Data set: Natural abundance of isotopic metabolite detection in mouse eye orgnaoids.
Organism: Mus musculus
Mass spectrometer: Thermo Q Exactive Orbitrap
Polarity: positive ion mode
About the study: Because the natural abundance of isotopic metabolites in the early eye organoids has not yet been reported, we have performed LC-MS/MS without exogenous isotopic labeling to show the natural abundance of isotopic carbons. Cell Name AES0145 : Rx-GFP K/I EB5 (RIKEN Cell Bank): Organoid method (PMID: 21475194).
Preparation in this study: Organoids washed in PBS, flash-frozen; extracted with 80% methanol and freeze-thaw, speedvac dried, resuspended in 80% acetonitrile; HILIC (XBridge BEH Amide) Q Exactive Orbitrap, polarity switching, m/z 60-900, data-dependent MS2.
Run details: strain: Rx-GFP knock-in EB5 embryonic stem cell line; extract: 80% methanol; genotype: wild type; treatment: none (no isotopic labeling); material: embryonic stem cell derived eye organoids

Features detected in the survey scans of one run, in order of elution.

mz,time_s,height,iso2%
83.0635,131,7.3e4,-
84.0637,133,6.4e5,-
127.1228,133,2.3e5,-
94.0525,133,9.5e4,-
91.0857,133,7.9e4,-
114.0618,133,7.0e4,-
132.0961,133,7.0e4,-
79.0290,138,1.6e5,-
90.0824,138,9.5e4,-
131.0914,138,8.5e4,-
96.0443,138,7.6e4,-
120.0555,138,6.9e4,-
90.0734,140,6.8e4,-
332.3304,142,2.6e5,-
124.0239,143,4.9e5,-
67.0417,143,1.8e5,-
60.0810,143,1.0e5,-
83.0577,143,9.9e4,-
208.0246,143,9.7e4,-
112.1120,143,7.6e4,-
114.0621,143,7.1e4,-
207.0275,143,6.9e4,-
165.0578,143,6.9e4,-
165.0006,143,6.0e4,-
206.0272,145,7.3e5,-
129.1385,145,3.7e5,-
158.1649,145,1.4e5,-
91.0946,145,7.8e4,-
244.2491,145,7.5e4,-
200.0227,145,6.5e4,-
195.1489,145,6.4e4,-
137.1072,145,6.0e4,-
404.9893,145,6.0e4,-
307.0619,147,2.4e5,27
140.0016,147,2.3e5,-
184.0452,147,1.9e5,-
348.0382,147,1.0e5,-
165.0438,147,8.3e4,-
165.0580,147,6.9e4,-
184.0565,147,6.3e4,-
139.0864,149,1.1e5,-
165.0449,149,1.0e5,-
184.1806,149,8.0e4,-
158.1536,149,7.2e4,-
126.0214,149,7.0e4,-
227.1751,150,4.8e5,-
74.0964,150,2.0e5,-
69.0448,150,1.8e5,-
114.0700,150,7.0e4,-
215.2227,152,2.7e5,-
225.0716,152,2.3e5,-
113.0709,152,9.1e4,-
220.1647,152,8.6e4,-
278.2157,155,3.8e5,-
132.0655,155,2.3e5,-
199.1075,155,1.2e5,-
175.1341,157,1.1e5,-
132.0841,157,1.1e5,-
133.0687,157,7.9e4,-
176.0916,157,7.6e4,-
150.0854,157,6.7e4,-
513.2519,160,1.1e5,-
132.1070,160,9.1e4,-
497.2783,160,8.9e4,-
132.1059,160,6.5e4,-
475.2960,162,4.2e5,-
114.0701,162,7.0e4,-
591.4019,165,2.6e5,-
416.2668,167,1.4e5,-
672.3404,167,9.2e4,-
373.1203,167,7.1e4,-
336.3102,167,6.5e4,-
460.2929,169,9.4e4,-
504.3192,171,8.6e4,-
193.1186,172,1.0e5,-
695.3555,174,4.1e5,10
383.1256,174,2.0e5,-
340.2143,174,1.9e5,-
427.2104,174,1.6e5,-
367.1518,174,1.5e5,-
208.1153,174,9.8e4,-
264.2002,174,8.5e4,-
399.0994,174,7.7e4,-
838.5547,174,6.4e4,-
637.3016,176,3.0e5,-
554.1744,176,2.7e5,36
675.2584,176,2.5e5,-
659.2851,176,2.0e5,-
72.7024,176,1.5e5,-
132.0977,176,8.0e4,-
114.0628,176,7.9e4,-
628.1925,177,2.8e5,40
420.3311,177,9.9e4,-
649.1222,177,7.9e4,-
575.1040,177,7.8e4,-
214.1336,177,6.5e4,-
545.3864,179,2.5e5,-
547.4022,179,2.3e5,-
702.2103,179,1.1e5,43
567.3675,179,1.0e5,-
790.5556,179,8.7e4,-
583.3414,179,7.6e4,-
585.3571,179,6.8e4,-
580.4232,179,6.2e4,-
523.2449,181,3.8e5,-
314.2685,181,6.4e4,-
120.0655,181,6.1e4,-
502.3156,182,8.8e5,-
424.2818,182,2.2e5,-
543.3422,182,2.0e5,-
485.2891,182,1.6e5,-
507.2714,182,9.4e4,-
553.3891,184,9.5e5,-
569.3622,184,9.2e5,10
226.1799,184,6.3e5,-
789.4637,184,5.6e5,16
244.1904,184,5.2e5,-
589.4596,184,3.7e5,-
209.1534,184,3.1e5,-
273.0860,184,2.7e5,-
377.2354,184,2.1e5,-
483.4153,184,1.9e5,-
350.3259,184,1.9e5,-
408.3080,184,1.5e5,-
173.1324,184,1.4e5,-
272.2217,184,1.4e5,-
354.1939,184,1.4e5,-
151.0965,184,1.3e5,-
444.3790,184,1.3e5,-
208.1693,184,1.2e5,-
209.1773,184,1.2e5,-
198.1851,184,1.2e5,-
352.3203,184,9.8e4,-
191.1432,184,9.7e4,-
391.2871,184,9.6e4,-
215.1678,184,8.2e4,-
408.3676,184,7.0e4,-
356.2789,186,8.4e5,-
405.2600,186,6.1e5,-
773.4896,186,5.8e5,-
421.2343,186,4.7e5,-
255.1952,186,3.1e5,-
609.4349,186,2.5e5,-
253.1796,186,2.5e5,-
336.3103,186,2.1e5,-
274.2012,186,1.7e5,-
377.2083,186,1.6e5,-
380.3365,186,1.5e5,-
361.2336,186,1.4e5,-
438.3779,186,1.4e5,-
76.0393,186,1.3e5,-
792.5708,186,1.1e5,-
155.0908,186,1.1e5,-
142.0966,186,1.1e5,-
344.2426,186,9.9e4,-
237.1846,186,9.7e4,-
133.0874,186,9.1e4,-
309.2055,186,8.0e4,-
230.1866,186,7.0e4,-
465.2604,187,9.3e5,-
449.2866,187,8.5e5,-
363.2559,187,2.8e5,-
305.2143,187,2.2e5,-
302.1958,187,1.9e5,-
424.3625,187,1.9e5,-
251.1640,187,1.8e5,-
104.1069,187,1.7e5,-
429.3181,187,1.4e5,-
294.1521,187,1.4e5,-
487.3594,187,1.0e5,-
207.1622,187,1.0e5,-
199.1451,187,8.7e4,-
169.0969,187,8.2e4,-
211.1542,187,6.4e4,-
509.2866,189,8.8e5,-
493.3126,189,8.2e5,-
192.1427,189,8.2e5,-
230.1748,189,7.3e5,-
119.0855,189,6.1e5,-
213.1482,189,4.6e5,-
281.1380,189,2.7e5,-
648.3870,189,2.7e5,-
158.9639,189,2.5e5,-
533.3446,189,2.5e5,-
128.0809,189,2.5e5,-
135.0802,189,2.2e5,-
468.3884,189,1.8e5,-
288.1802,189,1.8e5,-
182.1286,189,1.7e5,-
372.2924,189,1.7e5,-
489.3186,189,1.6e5,-
526.4300,189,1.4e5,-
201.1327,189,1.3e5,-
324.2739,189,1.3e5,-
235.1654,189,1.2e5,-
295.1892,189,1.1e5,-
223.1688,189,1.0e5,-
360.2373,189,9.5e4,-
241.1796,189,9.0e4,-
130.1153,189,8.9e4,-
325.1998,189,6.2e4,-
553.3129,190,1.0e6,-
576.4090,190,8.0e5,-
223.1567,190,7.5e5,-
597.3383,190,6.9e5,-
121.0647,190,6.8e5,-
294.2271,190,6.8e5,-
207.1343,190,6.6e5,-
128.0705,190,6.4e5,-
839.3355,190,6.0e5,-
222.1533,190,6.0e5,-
555.3008,190,5.7e5,-
537.3388,190,5.4e5,-
160.1152,190,5.2e5,-
187.1261,190,4.8e5,14
195.1378,190,4.5e5,-
190.1271,190,3.6e5,-
620.3555,190,3.5e5,-
316.2840,190,3.4e5,-
258.1698,190,3.3e5,-
238.1755,190,3.1e5,-
281.1017,190,3.0e5,-
277.2007,190,3.0e5,-
260.0489,190,2.8e5,-
258.2424,190,2.7e5,-
512.4149,190,2.6e5,-
299.1828,190,2.6e5,-
118.0650,190,2.5e5,-
233.1169,190,2.5e5,-
199.9904,190,2.4e5,-
170.1173,190,2.4e5,-
556.4403,190,2.3e5,-
174.9378,190,2.2e5,-
207.1013,190,2.2e5,-
315.1564,190,2.2e5,-
221.1498,190,2.1e5,-
220.1330,190,2.1e5,-
171.1377,190,2.1e5,-
190.9116,190,1.9e5,-
256.1540,190,1.9e5,-
219.0223,190,1.8e5,-
228.1593,190,1.7e5,-
183.1126,190,1.7e5,-
228.1796,190,1.7e5,-
614.4818,190,1.7e5,-
288.2165,190,1.6e5,-
213.1231,190,1.6e5,-
304.2114,190,1.6e5,-
168.0960,190,1.6e5,-
150.0944,190,1.6e5,-
269.1746,190,1.5e5,-
206.1584,190,1.5e5,-
271.1901,190,1.3e5,-
225.1482,190,1.3e5,-
286.2009,190,1.2e5,-
219.1432,190,1.2e5,-
115.0631,190,1.2e5,-
227.1638,190,1.2e5,-
113.0596,190,1.1e5,-
270.1698,190,1.1e5,-
177.1238,190,1.1e5,-
282.1695,190,1.0e5,-
225.1698,190,8.9e4,-
205.1463,190,8.8e4,-
272.1854,190,8.5e4,-
233.1588,190,8.3e4,-
161.0911,190,8.3e4,-
114.0622,190,8.0e4,-
147.0940,190,7.7e4,-
218.1583,190,7.5e4,-
313.2367,190,7.5e4,-
225.1845,190,7.5e4,-
199.1540,190,7.3e4,-
185.1105,190,7.2e4,-
265.1431,190,7.2e4,-
195.1126,190,6.9e4,-
311.2210,190,6.8e4,-
263.1969,190,6.8e4,-
312.2000,190,6.6e4,-
790.3762,192,9.1e5,-
159.1126,192,6.3e5,-
219.1796,192,6.0e5,-
405.2207,192,5.4e5,-
244.1541,192,4.9e5,-
105.0698,192,4.9e5,-
620.4347,192,3.9e5,-
173.1282,192,3.8e5,-
641.3637,192,3.2e5,-
369.1689,192,3.1e5,-
205.1640,192,2.4e5,-
795.3312,192,2.1e5,-
225.1959,192,2.1e5,-
664.4608,192,1.9e5,-
222.0945,192,1.6e5,-
318.1905,192,1.6e5,-
197.1385,192,1.6e5,-
267.1590,192,1.5e5,-
118.0963,192,1.4e5,-
214.1642,192,1.3e5,-
255.1589,192,1.3e5,-
216.1592,192,1.1e5,-
296.1720,192,1.1e5,-
217.1639,192,1.1e5,-
262.2210,192,1.1e5,-
157.0971,192,1.0e5,-
179.1394,192,1.0e5,-
223.1327,192,9.7e4,-
147.0843,192,9.4e4,-
222.1805,192,9.3e4,-
236.1601,192,9.2e4,-
172.1264,192,9.1e4,-
290.1955,192,9.1e4,-
251.1275,192,8.9e4,-
193.1225,192,8.1e4,-
235.1744,192,7.0e4,-
145.0968,192,5.9e4,-
240.1591,194,2.6e5,-
239.1275,194,1.7e5,-
211.1690,194,1.1e5,-
214.1436,194,9.2e4,-
257.1745,194,9.0e4,-
194.1285,194,7.0e4,-
284.1852,194,6.3e4,-
279.0929,195,5.3e5,-
123.0803,195,5.3e5,-
225.2211,195,4.3e5,-
250.1776,195,3.7e5,-
244.2269,195,3.1e5,-
211.1326,195,2.9e5,-
330.2457,195,2.5e5,-
181.1220,195,2.3e5,-
123.1167,195,2.1e5,-
141.0908,195,2.0e5,-
239.1638,195,1.8e5,-
262.1649,195,1.7e5,-
266.1515,195,1.6e5,-
167.1064,195,1.4e5,-
153.0908,195,1.3e5,-
229.1428,195,1.2e5,-
227.1274,195,1.1e5,-
165.0908,195,1.1e5,-
411.2153,195,1.1e5,-
209.1170,195,9.5e4,-
185.1169,195,9.3e4,-
295.1513,195,6.9e4,-
99.0440,195,6.5e4,-
202.1437,195,6.5e4,-
127.0752,195,6.2e4,-
192.1017,197,7.5e5,-
274.1647,197,5.1e5,-
393.2664,197,4.0e5,-
373.0996,197,2.2e5,-
246.1698,197,2.1e5,-
61.0398,197,2.1e5,-
171.1014,197,1.9e5,-
197.1534,197,1.8e5,-
183.1014,197,1.8e5,-
320.2062,197,1.8e5,-
271.2014,197,1.7e5,-
139.1116,197,1.6e5,-
121.1011,197,1.5e5,-
155.1063,197,1.5e5,-
125.0960,197,1.5e5,-
237.1484,197,1.5e5,-
205.1276,197,1.5e5,-
111.0804,197,1.2e5,-
197.1170,197,1.2e5,-
191.1393,197,1.1e5,-
214.1799,197,1.1e5,-
295.0938,197,1.0e5,-
225.1119,197,1.0e5,-
99.0804,197,1.0e5,-
157.1221,197,9.6e4,-
235.1535,197,9.4e4,-
113.0960,197,9.3e4,-
179.1065,197,6.7e4,-
403.1743,199,4.8e5,-
316.2647,199,2.9e5,-
169.0857,199,2.3e5,-
688.4956,199,2.2e5,-
283.1172,199,1.6e5,-
202.0861,199,1.3e5,-
441.1303,199,1.3e5,-
183.1377,199,1.2e5,-
332.2062,199,1.2e5,-
169.1220,199,1.1e5,-
254.0632,199,1.0e5,-
137.0960,199,1.0e5,-
143.1064,199,7.0e4,-
311.1839,199,5.9e4,-
420.2009,200,9.3e5,-
338.1778,200,1.8e5,-
680.4769,200,1.6e5,-
115.0501,200,7.8e4,-
150.0856,200,6.8e4,-
260.1854,200,6.3e4,-
260.1490,200,6.3e4,-
120.0655,200,6.1e4,-
316.2112,202,5.8e5,-
441.1508,202,1.2e5,-
